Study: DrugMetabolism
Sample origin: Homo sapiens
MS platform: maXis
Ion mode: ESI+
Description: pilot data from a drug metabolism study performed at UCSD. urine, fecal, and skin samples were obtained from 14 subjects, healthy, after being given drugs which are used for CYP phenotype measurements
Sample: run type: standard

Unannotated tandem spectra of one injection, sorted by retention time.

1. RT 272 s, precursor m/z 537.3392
peaks <- data.frame(mzs = c(537.3401, 477.3676, 245.0293, 442.7942, 434.9555, 98.9887, 475.2405, 476.8541, 314.7747, 398.9059, 363.0047, 353.9029, 424.9959, 256.8242, 468.8304, 398.7542, 372.8097, 472.8693, 443.1654, 519.2925, 360.6948, 517.1077, 501.2713, 437.7856),
  intensities = c(100, 13, 12, 12, 11, 11, 11, 11, 11, 10, 9, 9, 9, 8, 8, 8, 7, 7, 7, 6, 6, 6, 6, 5))

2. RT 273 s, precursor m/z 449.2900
peaks <- data.frame(mzs = c(449.2869, 226.9180, 364.8427, 90.9755, 353.2096, 219.8615, 413.2655, 369.1722, 428.1331, 433.3009, 371.1695, 379.8176, 399.1987),
  intensities = c(100, 11, 11, 10, 10, 10, 9, 9, 9, 9, 7, 6, 5))

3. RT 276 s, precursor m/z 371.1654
peaks <- data.frame(mzs = c(371.1638, 354.3439, 355.3258, 319.3068, 337.3150, 80.9465, 369.3824, 349.0101, 221.1851, 159.0105, 329.8805, 137.1323, 358.0106, 336.3285, 291.8184, 325.0735, 129.0526, 145.0975, 369.4456, 170.1673, 313.2885, 194.9993, 219.2016, 221.9436, 350.7697, 139.1496, 248.9156, 352.3207),
  intensities = c(100, 21, 21, 13, 12, 11, 11, 11, 10, 8, 8, 8, 8, 7, 7, 7, 7, 7, 7, 6, 6, 6, 6, 6, 6, 6, 6, 6))

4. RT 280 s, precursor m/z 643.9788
peaks <- data.frame(mzs = c(343.9406, 540.0015, 181.0638, 313.0031, 280.8385, 601.9345, 360.8645, 627.3910, 425.1787, 450.7525, 391.3043, 206.8911, 642.3452, 446.8463, 529.3340, 641.4160),
  intensities = c(100, 80, 76, 73, 71, 71, 69, 67, 64, 62, 53, 42, 42, 40, 36, 36))

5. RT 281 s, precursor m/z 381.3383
peaks <- data.frame(mzs = c(312.8424, 374.1719, 133.9696, 133.1040, 338.2360, 192.9209, 212.9319, 268.1327, 322.9290, 343.2183, 293.0990),
  intensities = c(100, 100, 92, 82, 74, 67, 67, 62, 54, 54, 44))

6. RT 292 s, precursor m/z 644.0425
peaks <- data.frame(mzs = c(121.0123, 285.1015, 345.2348, 301.9178, 626.5937, 486.8162, 360.8978, 281.0993, 367.1708, 496.7772, 540.7322, 573.0383),
  intensities = c(100, 88, 75, 69, 56, 54, 46, 42, 42, 38, 35, 33))

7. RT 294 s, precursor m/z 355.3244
peaks <- data.frame(mzs = c(331.3051, 313.2951, 332.3094, 131.0911, 314.2926, 295.2863, 349.3157, 147.0826, 149.1009, 157.1050, 75.0261, 77.0047, 99.0659, 353.2658, 95.0175, 101.0416, 80.9482, 331.2632, 107.0531, 117.0751, 121.0688, 220.1882, 113.0790, 145.1010, 151.1042, 301.2558, 333.2997, 329.2782),
  intensities = c(100, 44, 37, 18, 16, 11, 10, 9, 9, 8, 8, 6, 6, 5, 5, 5, 5, 5, 5, 4, 4, 4, 4, 4, 4, 4, 4, 4))

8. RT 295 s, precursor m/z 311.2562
peaks <- data.frame(mzs = c(311.2558, 80.9471, 237.1151, 208.0391, 111.0415, 190.9905, 138.0133, 280.1353, 309.1344, 309.1887, 309.2375),
  intensities = c(100, 14, 9, 8, 7, 7, 6, 6, 6, 6, 6))

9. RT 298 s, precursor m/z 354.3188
peaks <- data.frame(mzs = c(331.3049, 354.3197, 313.2928, 295.2820, 332.3049, 101.0417, 127.0937, 117.0690, 314.3032, 77.0043, 205.1635, 311.2838, 129.0727, 131.0915, 107.9682, 167.1850, 338.2723, 352.1844, 262.7371, 75.0239, 318.2153, 113.0765, 346.3148, 245.2273, 349.3113, 139.1506),
  intensities = c(100, 40, 30, 21, 16, 15, 14, 12, 11, 10, 9, 8, 8, 8, 8, 8, 6, 6, 6, 6, 6, 5, 5, 5, 5, 4))

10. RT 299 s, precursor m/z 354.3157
peaks <- data.frame(mzs = c(331.3054, 313.2986, 332.3047, 129.0741, 314.2904, 113.0782, 333.3007, 77.0036, 145.1080, 296.2847, 349.3988, 294.0116, 94.0397, 90.9784, 101.0789, 75.0257, 79.0203, 99.0599, 107.0537, 217.1304, 313.0392, 175.1465, 147.0974, 80.9492, 114.0816, 147.0829, 180.9847, 83.0202),
  intensities = c(100, 26, 21, 17, 13, 12, 10, 8, 7, 7, 7, 6, 6, 5, 5, 5, 5, 5, 5, 5, 5, 5, 5, 5, 5, 5, 5, 4))

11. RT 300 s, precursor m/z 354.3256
peaks <- data.frame(mzs = c(331.3018, 354.3219, 332.3119, 313.2911, 349.3096, 147.0844, 296.2880, 314.2874, 295.2780, 352.2661, 295.1607, 235.2067, 251.2787, 97.0996, 311.2738, 121.0671, 131.0911, 288.9227, 197.0756, 259.7701, 76.0175, 247.2181, 253.2861, 330.7135, 333.3102, 103.9565, 308.3692, 129.0752),
  intensities = c(100, 74, 37, 20, 15, 13, 12, 11, 10, 8, 8, 8, 7, 7, 7, 7, 6, 6, 5, 5, 5, 5, 5, 5, 5, 5, 5, 5))

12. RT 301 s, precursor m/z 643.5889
peaks <- data.frame(mzs = c(507.7347, 153.0039, 626.5737, 643.5876, 282.7456, 347.6899, 136.0526, 258.8169, 415.0879, 544.9475, 570.9382, 324.7407, 196.8705, 326.7394, 254.8216, 391.3023, 121.0141, 216.9189, 312.7876, 128.9491, 563.9880, 580.5617, 340.2256, 398.8205, 426.7177, 435.9950, 309.0710, 552.1515),
  intensities = c(100, 87, 87, 84, 76, 76, 73, 71, 71, 71, 71, 67, 64, 64, 62, 62, 60, 58, 58, 53, 53, 53, 49, 49, 49, 49, 47, 47))

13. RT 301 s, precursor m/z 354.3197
peaks <- data.frame(mzs = c(331.3069, 313.2956, 147.0829, 332.3069, 113.0789, 314.2941, 131.0900, 103.0590, 99.0624, 194.7810, 172.1087, 251.2703, 258.8590, 117.0730, 90.9765, 180.9009, 115.0580, 133.1347, 141.1102, 143.0893, 296.2853, 332.2411, 75.0237, 111.1187, 102.0427, 349.3109, 253.2336, 161.0957),
  intensities = c(100, 41, 27, 21, 20, 15, 14, 12, 11, 9, 8, 8, 8, 8, 7, 7, 7, 7, 7, 7, 7, 7, 7, 7, 7, 6, 6, 6))

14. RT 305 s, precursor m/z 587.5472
peaks <- data.frame(mzs = c(587.5481, 586.0413, 371.1569, 523.2664, 192.9116, 379.9873, 414.2827, 103.9537, 497.2341, 330.9466, 452.9307, 274.7663, 472.6840),
  intensities = c(100, 13, 12, 12, 11, 11, 11, 9, 9, 7, 7, 7, 6))

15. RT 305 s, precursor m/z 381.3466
peaks <- data.frame(mzs = c(363.3212, 127.1489, 364.3289, 178.9719, 206.8935, 368.9995, 354.0878, 323.1242, 360.2742, 124.0407, 311.2397),
  intensities = c(100, 92, 74, 70, 59, 59, 49, 47, 47, 38, 36))

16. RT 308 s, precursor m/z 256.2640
peaks <- data.frame(mzs = c(256.2655, 80.9477, 184.7915, 224.1602, 83.0846, 230.9552, 173.0888, 198.8630, 176.9967, 135.1172, 199.1125, 196.8696, 233.8985),
  intensities = c(100, 10, 8, 7, 7, 7, 6, 6, 6, 6, 5, 4, 3))

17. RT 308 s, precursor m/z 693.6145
peaks <- data.frame(mzs = c(693.6124, 428.1832, 503.6994, 420.8991, 80.9499, 690.4723, 362.8685, 603.7731, 448.6816, 289.8139, 488.6852, 245.9499, 282.9263, 449.1626, 284.9292, 339.1376, 256.8165, 476.2002, 691.5077, 446.0514, 317.9479, 512.9760, 691.4203, 531.9818, 675.5944, 517.1262, 315.1909),
  intensities = c(100, 14, 14, 13, 12, 11, 11, 11, 10, 9, 9, 9, 9, 9, 8, 8, 8, 8, 8, 8, 7, 7, 6, 6, 6, 5, 5))

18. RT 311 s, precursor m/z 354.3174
peaks <- data.frame(mzs = c(331.3038, 354.3178, 313.2952, 332.3064, 295.2834, 129.0738, 131.0883, 349.3116, 145.1069, 77.0029, 333.3156, 338.3356, 158.9631, 80.9484, 352.3675, 311.2757, 103.0578, 112.0658, 135.0829, 75.0250, 127.0941, 167.1057, 335.2919, 350.3024, 111.1142, 156.1405, 113.0755, 132.0903),
  intensities = c(100, 51, 26, 14, 14, 9, 9, 8, 7, 7, 6, 5, 4, 4, 4, 4, 4, 4, 4, 3, 3, 3, 3, 3, 3, 3, 3, 3))

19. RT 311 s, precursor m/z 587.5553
peaks <- data.frame(mzs = c(587.5488, 256.8237, 586.0455, 418.9245, 222.8741, 90.9753, 392.8049, 585.4364, 290.9238, 353.2785, 569.5322, 206.9865, 363.2100, 442.1628, 268.8172),
  intensities = c(100, 15, 10, 7, 6, 6, 6, 6, 5, 5, 5, 5, 5, 5, 4))

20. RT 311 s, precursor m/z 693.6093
peaks <- data.frame(mzs = c(693.6177, 440.3254, 675.5904, 374.8787, 628.3536, 332.3204, 80.9493, 136.0500, 449.7138, 310.9272, 454.0737, 329.1606),
  intensities = c(100, 17, 12, 11, 10, 9, 9, 8, 7, 7, 6, 4))

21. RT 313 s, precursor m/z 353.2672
peaks <- data.frame(mzs = c(331.3039, 353.2709, 313.2919, 117.0757, 95.0154, 77.0045, 113.0768, 148.0876, 97.1005, 131.0912, 101.0443, 158.9607, 332.3067, 295.2746, 107.9698, 251.2814, 349.3112, 173.1416, 164.1235, 310.2002, 147.0820, 350.2998, 103.0599, 297.2905, 100.0648, 243.8561, 245.2414, 330.2938),
  intensities = c(100, 70, 39, 22, 21, 20, 19, 17, 17, 16, 15, 15, 15, 12, 12, 11, 11, 10, 10, 10, 9, 9, 9, 9, 9, 8, 8, 8))

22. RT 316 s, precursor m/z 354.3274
peaks <- data.frame(mzs = c(331.3026, 313.2924, 332.3070, 131.0896, 296.2819, 95.0183, 147.0889, 295.2840, 79.0192, 101.0428, 314.2992, 127.0930, 338.3518, 349.3186, 185.1757, 95.0872, 103.0569, 82.9417, 107.0744, 158.9604, 168.1129, 175.1535, 99.0596, 78.0039, 119.0750, 216.9261, 75.0255, 276.2315),
  intensities = c(100, 45, 30, 19, 13, 13, 13, 13, 13, 12, 11, 10, 9, 9, 8, 7, 7, 6, 6, 6, 6, 6, 6, 6, 6, 6, 6, 5))

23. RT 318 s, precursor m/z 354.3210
peaks <- data.frame(mzs = c(331.3049, 354.3237, 313.2953, 332.3093, 314.2939, 127.0983, 295.2828, 113.0786, 117.0737, 75.0247, 95.0154, 79.0216, 131.0868, 233.2070, 333.3036, 333.3235, 350.3158, 331.1638, 293.2501, 132.0891, 349.3233, 107.9648, 135.0938, 339.3720, 245.2313, 95.0841, 94.0413, 97.1012),
  intensities = c(100, 35, 33, 19, 13, 13, 12, 12, 10, 9, 7, 7, 7, 7, 7, 7, 6, 6, 6, 5, 5, 5, 5, 5, 5, 5, 4, 4))

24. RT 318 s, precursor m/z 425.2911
peaks <- data.frame(mzs = c(425.2890, 361.7807, 80.9489, 83.0863, 292.0866, 340.9554),
  intensities = c(100, 10, 9, 8, 8, 5))

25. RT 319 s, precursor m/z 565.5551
peaks <- data.frame(mzs = c(282.2820, 281.3004, 310.3111, 327.3362, 309.3301, 341.0104, 283.2277, 311.3127, 277.1990, 530.1799, 353.2638, 410.7981, 285.9082, 328.3442, 413.8096, 541.1760, 328.2746, 408.9813, 300.3039, 506.1375, 563.3370, 199.0874, 263.1290, 299.2991, 327.2791, 283.8394, 563.5377, 507.2213),
  intensities = c(100, 69, 43, 40, 29, 21, 21, 20, 19, 17, 15, 15, 13, 13, 13, 13, 13, 12, 12, 12, 12, 11, 11, 11, 10, 9, 9, 9))

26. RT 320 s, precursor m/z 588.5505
peaks <- data.frame(mzs = c(588.5557, 265.1534, 420.7673, 250.9355, 291.8929, 586.4430, 464.7147, 443.0863, 455.2705, 198.8663, 255.0849, 423.8284, 191.0047, 555.9376, 262.9896, 550.2622, 233.9058, 264.9174, 586.0696, 585.5458, 514.4029, 585.4178),
  intensities = c(100, 19, 19, 15, 15, 14, 14, 13, 13, 13, 12, 11, 11, 11, 10, 10, 10, 10, 10, 9, 8, 8))

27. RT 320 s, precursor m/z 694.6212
peaks <- data.frame(mzs = c(694.6132, 678.5951, 208.8979, 675.6012, 439.3122, 525.4160, 676.5690, 462.8516, 344.7527, 311.2948, 506.7347, 669.5417, 691.3509, 244.8466, 267.1586, 438.1945, 216.9223, 423.3287, 566.1045, 368.2922, 564.1329, 641.0612, 677.6260, 246.2390, 368.9522, 634.6697),
  intensities = c(100, 44, 42, 37, 33, 32, 32, 29, 27, 26, 26, 26, 26, 24, 24, 23, 20, 20, 20, 19, 17, 17, 17, 16, 16, 15))

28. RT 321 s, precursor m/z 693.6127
peaks <- data.frame(mzs = c(693.6154, 676.6104, 677.6156, 342.8036, 415.1059, 690.8533, 307.1263, 678.5931, 416.7379, 556.8188, 418.2589, 478.1268, 543.6967, 339.1799, 525.9762, 662.6104, 233.0714, 544.8196, 497.2238, 527.0547, 309.1262, 372.9984, 403.3111, 411.2375, 508.7327, 678.5239, 268.1747, 360.2301),
  intensities = c(100, 15, 10, 9, 7, 7, 7, 7, 6, 6, 6, 6, 6, 6, 6, 6, 5, 5, 5, 5, 5, 5, 5, 5, 5, 5, 4, 4))

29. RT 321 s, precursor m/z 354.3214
peaks <- data.frame(mzs = c(331.3037, 354.3203, 332.3117, 75.0252, 77.0050, 313.2899, 127.0973, 99.0648, 149.1060, 89.0398, 113.0778, 117.0756, 333.3218, 143.0907, 287.2097, 129.0769, 291.0927, 231.9877, 235.0289, 163.1173, 251.7732, 333.2231, 121.0647, 100.0637, 131.0894, 314.1054, 331.2257, 161.1359),
  intensities = c(100, 58, 45, 29, 28, 25, 19, 17, 17, 17, 16, 16, 15, 11, 11, 10, 10, 10, 10, 10, 10, 10, 9, 9, 8, 8, 8, 7))

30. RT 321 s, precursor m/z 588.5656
peaks <- data.frame(mzs = c(203.1142, 353.2667, 256.8226, 492.8529, 243.1172, 265.8894, 407.2928, 533.3522, 512.5981, 206.8912, 585.4309, 197.0457, 512.0328, 307.8735, 351.7754, 587.0585, 184.8967, 486.8530, 559.4119, 586.8426),
  intensities = c(100, 94, 85, 79, 74, 68, 68, 64, 57, 53, 53, 51, 49, 43, 43, 40, 38, 38, 38, 34))

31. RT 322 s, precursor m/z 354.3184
peaks <- data.frame(mzs = c(331.3052, 313.2934, 99.0618, 312.2822, 75.0276, 147.0813, 89.0417, 332.2962, 145.1086, 261.2222, 129.0767, 149.0022, 101.0436, 107.0514, 314.9935, 231.2142, 233.1941, 135.0841, 137.1828, 82.0763, 95.0822, 126.1182, 234.8331, 311.9864, 333.3210, 332.3290, 132.0954, 295.2802),
  intensities = c(100, 33, 33, 19, 17, 15, 13, 12, 11, 10, 10, 10, 10, 9, 9, 8, 8, 8, 8, 7, 7, 7, 6, 6, 6, 6, 6, 6))

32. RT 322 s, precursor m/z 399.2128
peaks <- data.frame(mzs = c(399.2159, 397.3266, 156.1352, 379.0023, 312.3046, 80.9474, 212.9448, 227.9276, 384.3301, 192.0309, 331.3069, 357.1465, 377.7669, 379.3125, 281.8256, 381.3190, 82.9437, 250.9168, 354.8763, 397.2206, 115.9343, 258.8158, 333.1809, 380.2820, 378.2509, 396.2662, 257.1030, 302.8067),
  intensities = c(100, 19, 12, 9, 9, 8, 8, 8, 7, 6, 6, 6, 6, 6, 5, 5, 5, 5, 5, 5, 4, 4, 4, 4, 4, 3, 3, 3))

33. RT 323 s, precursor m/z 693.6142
peaks <- data.frame(mzs = c(693.6216, 675.6111, 651.0170, 130.0664, 337.1691, 676.6321, 472.8253, 409.6946, 439.3403, 517.7385, 277.0061, 533.6506, 678.5845, 156.9834, 643.6117, 527.2454, 586.5133, 439.3058, 519.2522),
  intensities = c(100, 15, 9, 8, 8, 8, 7, 6, 6, 6, 5, 5, 5, 5, 5, 4, 4, 4, 3))

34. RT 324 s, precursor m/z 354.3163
peaks <- data.frame(mzs = c(331.3062, 313.2961, 354.3209, 131.0907, 314.2974, 77.0052, 332.3030, 349.3085, 129.0714, 99.0647, 149.0997, 295.2808, 93.0330, 148.0849, 241.2017, 349.2722, 97.0999, 139.1488, 177.7810, 266.7574, 85.0448, 95.0117, 330.1126, 75.0271, 261.1341, 80.9480, 119.8732, 145.1081),
  intensities = c(100, 43, 34, 25, 21, 21, 17, 17, 15, 11, 10, 10, 6, 6, 5, 5, 5, 5, 5, 5, 4, 4, 4, 4, 4, 4, 4, 4))

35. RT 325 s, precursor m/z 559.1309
peaks <- data.frame(mzs = c(559.1328, 374.1054, 269.0020, 483.1143, 233.0198, 497.2715, 359.0798, 453.3269, 242.8476, 226.0573, 207.1321, 288.0073, 300.8091, 428.6870, 80.9474, 406.3683, 450.9649, 330.2671, 373.0978, 354.8945, 458.6778, 550.7567, 357.0656, 299.0868, 359.0475, 462.7040),
  intensities = c(100, 6, 4, 3, 2, 2, 2, 2, 2, 2, 2, 2, 1, 1, 1, 1, 1, 1, 1, 1, 1, 1, 1, 1, 1, 1))

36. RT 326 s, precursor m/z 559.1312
peaks <- data.frame(mzs = c(559.1320, 374.1008, 357.0732, 375.0779, 225.0386, 372.1014, 519.2571, 126.0243, 209.0346, 450.7917, 301.0651, 383.0072, 269.9783, 286.0056, 544.8312, 201.0547, 519.0267, 283.0499, 522.7732, 557.3256, 107.9628, 343.0195, 321.8674, 461.2036, 222.1174, 268.9674, 266.0207, 285.0114),
  intensities = c(100, 5, 4, 3, 2, 2, 2, 2, 2, 2, 1, 1, 1, 1, 1, 1, 1, 1, 1, 1, 1, 1, 1, 1, 1, 1, 1, 1))

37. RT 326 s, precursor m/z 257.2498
peaks <- data.frame(mzs = c(257.2509, 153.1494, 163.1430, 216.1852, 216.8875, 95.0834, 159.1373, 144.1583, 103.0783, 109.1020, 145.1207, 80.9488, 107.0851, 154.1371, 233.8963, 83.0826, 140.9035),
  intensities = c(100, 12, 12, 12, 11, 10, 10, 9, 9, 9, 9, 9, 9, 8, 8, 7, 5))

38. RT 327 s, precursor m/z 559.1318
peaks <- data.frame(mzs = c(559.1330, 357.0695, 394.2898, 557.2847, 226.0724, 556.3022, 284.2951, 301.2064, 282.9056, 434.8689, 225.0599, 557.4405, 439.3000, 525.3354, 557.3361, 504.4027, 442.8837, 556.4572, 373.1028, 233.1131, 284.8201, 246.8308, 435.2372, 324.1210, 494.7755, 223.0734, 225.1158, 266.9966),
  intensities = c(100, 7, 7, 7, 7, 6, 5, 5, 5, 5, 5, 4, 4, 4, 4, 4, 4, 3, 3, 3, 3, 3, 3, 3, 3, 3, 3, 2))

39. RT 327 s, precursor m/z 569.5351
peaks <- data.frame(mzs = c(569.5309, 567.5790, 566.5735, 282.2762, 567.2627, 299.3101, 327.3354, 562.2263, 311.3178, 281.3005, 310.3137, 313.2961, 536.0195, 135.0777, 566.2783, 331.2585, 329.9854, 262.0381, 451.1613, 512.2322, 545.9285, 131.0093, 151.0705, 311.3439, 447.3090, 328.3433, 331.2911, 486.4766),
  intensities = c(100, 29, 19, 18, 15, 14, 14, 13, 12, 12, 11, 10, 10, 9, 9, 9, 8, 8, 8, 8, 8, 8, 7, 7, 7, 7, 7, 7))

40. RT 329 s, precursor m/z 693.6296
peaks <- data.frame(mzs = c(252.1358, 675.6025, 676.6049, 434.9371, 361.7763, 480.8044, 631.5013, 677.6052, 330.7637, 322.7804, 607.9617, 533.6380, 383.1565, 254.8360, 261.9879, 365.1412, 428.3870, 424.9049, 545.2145, 575.8408, 365.2454, 589.6045, 592.0243, 688.1599, 677.6719, 489.1955, 501.5715, 691.3710),
  intensities = c(100, 100, 88, 72, 68, 64, 64, 64, 62, 58, 58, 56, 54, 50, 50, 50, 50, 48, 48, 48, 46, 46, 46, 44, 42, 40, 40, 40))

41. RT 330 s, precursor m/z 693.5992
peaks <- data.frame(mzs = c(675.6094, 449.9139, 523.2349, 406.3267, 111.0396, 123.0487, 690.5049, 183.0389, 677.6091, 689.4614, 269.8598, 273.8668, 503.3244, 675.1359, 691.4811, 425.3067, 651.2646, 655.2819, 329.8181, 602.6842, 442.7506, 323.2555, 445.7978, 621.2291, 413.2140, 608.9658, 363.1906, 676.3863),
  intensities = c(100, 52, 49, 47, 45, 44, 44, 41, 37, 36, 35, 33, 33, 33, 33, 31, 28, 26, 25, 25, 24, 23, 23, 23, 22, 22, 20, 20))

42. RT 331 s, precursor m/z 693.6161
peaks <- data.frame(mzs = c(693.6147, 675.6046, 677.6058, 691.4913, 676.5999, 475.3867, 525.4067, 439.3224, 324.0937, 302.8318, 379.1515, 277.2154, 283.2843, 205.0626, 475.8950, 210.9883, 340.8110, 323.1463, 414.2644, 636.6832, 678.5748, 264.8586, 505.6631, 80.9453, 442.7250, 299.1963, 403.3582, 453.3277),
  intensities = c(100, 25, 14, 11, 11, 8, 8, 7, 6, 6, 6, 6, 6, 6, 6, 5, 5, 5, 5, 5, 5, 4, 4, 4, 4, 4, 4, 4))

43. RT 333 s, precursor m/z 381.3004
peaks <- data.frame(mzs = c(381.3035, 111.1152, 253.9793, 295.1602, 368.2831, 109.1017, 232.0441, 272.9756, 131.0868, 244.8458, 317.2129, 357.1967, 226.8287, 223.9536, 300.2616, 265.1298, 357.3851, 349.1819, 196.8591),
  intensities = c(100, 12, 11, 10, 10, 10, 10, 9, 9, 8, 8, 8, 8, 7, 7, 6, 6, 6, 4))

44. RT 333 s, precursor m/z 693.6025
peaks <- data.frame(mzs = c(675.6006, 676.6091, 333.0090, 200.8619, 440.3217, 525.3691, 165.9257, 313.2831, 217.0460, 529.9445, 184.8920, 464.2330, 141.0715, 357.0298, 439.3170, 629.0899, 655.2673, 666.2100, 677.6092, 239.1204, 341.7983, 429.3165, 337.8393, 691.9587, 155.9957, 434.7976, 569.0602, 654.6620),
  intensities = c(100, 56, 29, 26, 25, 21, 19, 18, 16, 16, 16, 16, 15, 15, 15, 14, 14, 14, 14, 13, 13, 13, 12, 12, 11, 11, 11, 11))

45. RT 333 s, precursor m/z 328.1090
peaks <- data.frame(mzs = c(328.1130, 326.1022, 313.0954, 311.0782, 80.9511, 223.0823, 281.1088, 241.2514, 314.0828, 325.0179, 269.1272, 268.0526, 226.1147, 299.0652, 187.0482, 241.1261, 322.9248, 298.0640, 244.0303, 295.1180, 312.0734),
  intensities = c(100, 28, 10, 10, 7, 7, 7, 6, 6, 6, 5, 5, 5, 5, 5, 5, 4, 4, 4, 3, 3))

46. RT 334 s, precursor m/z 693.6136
peaks <- data.frame(mzs = c(693.6085, 675.6108, 676.5881, 677.6108, 676.6275, 190.9000, 333.2763, 472.1904, 271.0349, 439.3128, 441.3130, 463.6834, 534.4133, 338.8911, 381.3044, 342.7820, 513.0181, 569.0776, 629.9528, 373.7917, 359.0244, 242.8460, 529.0955, 691.5014, 346.0787, 517.7263, 644.1378, 691.4327),
  intensities = c(100, 12, 8, 8, 6, 6, 5, 5, 5, 5, 4, 4, 4, 4, 4, 4, 4, 3, 3, 3, 3, 3, 3, 3, 3, 3, 3, 2))

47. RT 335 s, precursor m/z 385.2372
peaks <- data.frame(mzs = c(385.2398, 338.3423, 80.9487, 123.0408, 351.2934, 360.7996, 383.1311, 240.2321, 339.3531, 337.8736, 383.3396, 349.2913, 287.1324, 161.1313, 237.1105),
  intensities = c(100, 22, 21, 10, 9, 8, 8, 8, 7, 7, 6, 5, 5, 4, 4))

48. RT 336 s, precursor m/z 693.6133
peaks <- data.frame(mzs = c(693.6122, 363.2848, 675.6016, 498.8852, 381.3104, 680.6403, 153.9944, 311.2955, 275.1190, 676.5946, 447.2142, 393.2204, 264.7498, 337.0573, 374.2711, 424.3240, 525.4128, 223.1051, 379.0669, 523.2932, 679.6114, 439.3227, 286.9939, 423.3325, 657.6809, 537.1344, 690.5011, 385.2282),
  intensities = c(100, 7, 6, 5, 5, 5, 5, 5, 4, 4, 4, 4, 4, 4, 4, 4, 4, 4, 4, 4, 4, 3, 3, 3, 3, 3, 3, 2))

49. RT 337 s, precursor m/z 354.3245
peaks <- data.frame(mzs = c(331.3031, 313.2962, 129.0719, 135.0834, 77.0028, 149.0978, 332.3109, 113.0769, 125.1315, 331.2355, 99.0617, 79.0212, 131.0884, 169.2011, 282.1157, 303.1382, 147.0793, 227.2265, 235.1422, 81.0009, 275.2451, 177.1290, 316.2967, 103.0570, 235.2316, 311.2764, 326.7733, 95.0144),
  intensities = c(100, 63, 53, 25, 24, 23, 21, 19, 18, 14, 14, 13, 13, 12, 12, 12, 12, 11, 11, 10, 10, 10, 10, 9, 9, 9, 8, 8))

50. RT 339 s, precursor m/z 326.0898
peaks <- data.frame(mzs = c(326.0943, 311.0760, 280.1101, 273.0718, 242.0482, 319.0070, 80.9462, 262.9011, 242.8940, 293.0623, 294.0629, 153.1442, 254.0594),
  intensities = c(100, 13, 10, 8, 7, 6, 6, 6, 5, 5, 5, 4, 3))

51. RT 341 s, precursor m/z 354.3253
peaks <- data.frame(mzs = c(331.3030, 354.3220, 313.2939, 77.0064, 332.3132, 147.0865, 349.3182, 117.0758, 333.3046, 314.3006, 131.0906, 145.1050, 148.0865, 99.1167, 101.0407, 99.0597, 127.0945, 113.0792, 111.1201, 75.0256, 82.9456, 271.2486, 124.0885, 129.0721, 352.1128, 103.0537, 111.0601, 135.0854),
  intensities = c(100, 79, 36, 21, 20, 18, 17, 17, 12, 12, 11, 10, 10, 10, 10, 9, 9, 9, 7, 6, 6, 6, 5, 5, 5, 5, 5, 5))
